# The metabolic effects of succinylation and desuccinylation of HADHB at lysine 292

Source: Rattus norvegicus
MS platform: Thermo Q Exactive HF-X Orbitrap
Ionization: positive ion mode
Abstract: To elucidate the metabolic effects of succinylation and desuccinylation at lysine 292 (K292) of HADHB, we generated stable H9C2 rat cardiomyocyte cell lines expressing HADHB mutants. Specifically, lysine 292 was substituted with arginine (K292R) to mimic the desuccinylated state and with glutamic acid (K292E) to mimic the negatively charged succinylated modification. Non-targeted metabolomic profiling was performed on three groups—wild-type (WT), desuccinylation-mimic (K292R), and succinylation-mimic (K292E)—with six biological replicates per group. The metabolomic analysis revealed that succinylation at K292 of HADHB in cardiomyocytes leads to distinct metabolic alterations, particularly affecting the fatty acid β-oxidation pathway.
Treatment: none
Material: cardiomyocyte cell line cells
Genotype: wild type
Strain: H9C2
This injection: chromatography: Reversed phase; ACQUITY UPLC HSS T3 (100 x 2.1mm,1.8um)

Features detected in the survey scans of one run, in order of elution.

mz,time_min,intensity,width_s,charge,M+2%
699.6422,2.81,1.5e6,5,-,-
689.3566,2.81,1.5e6,7,-,-
155.3259,2.81,1.3e6,9,-,-
369.1889,2.81,1.3e6,5,-,-
701.5027,2.81,1.2e6,7,-,-
155.3883,2.81,9.9e5,6,-,-
710.6457,2.83,1.1e7,6,-,-
552.1746,2.83,6.2e6,8,-,-
431.7111,2.83,6.2e6,5,2,-
619.1925,2.83,5.0e6,11,-,-
619.0664,2.83,3.7e6,4,2,-
615.5694,2.83,3.0e6,5,-,-
618.9496,2.83,2.9e6,9,-,-
695.2167,2.83,2.8e6,8,-,-
615.9448,2.83,2.7e6,9,-,-
78.8959,2.83,2.3e6,8,-,-
612.3114,2.83,2.2e6,7,-,-
254.1149,2.83,2.1e6,5,-,-
78.8801,2.83,2.1e6,9,-,-
707.5056,2.83,1.9e6,5,-,-
617.5655,2.83,1.8e6,10,-,-
78.8641,2.83,1.6e6,8,-,-
617.3190,2.83,1.4e6,8,-,-
78.9118,2.83,1.4e6,9,-,-
78.8989,2.83,1.1e6,5,-,-
115.0868,2.83,1.0e6,33,-,-
78.8830,2.83,9.9e5,6,-,-
365.1559,2.84,1.1e7,5,1,8
320.7229,2.84,5.5e6,5,2,-
619.4446,2.84,5.4e6,10,-,-
694.9298,2.84,4.4e6,6,-,-
613.9389,2.84,2.4e6,5,-,-
512.9645,2.84,2.2e6,7,3,-
550.2866,2.84,1.7e6,5,-,-
723.9372,2.84,1.0e6,6,-,-
201.0891,2.84,1.0e6,69,-,-
827.7529,2.85,5.2e6,8,-,-
707.7880,2.85,2.2e6,10,-,-
758.9702,2.85,2.2e6,4,-,-
699.4985,2.85,1.9e6,9,-,-
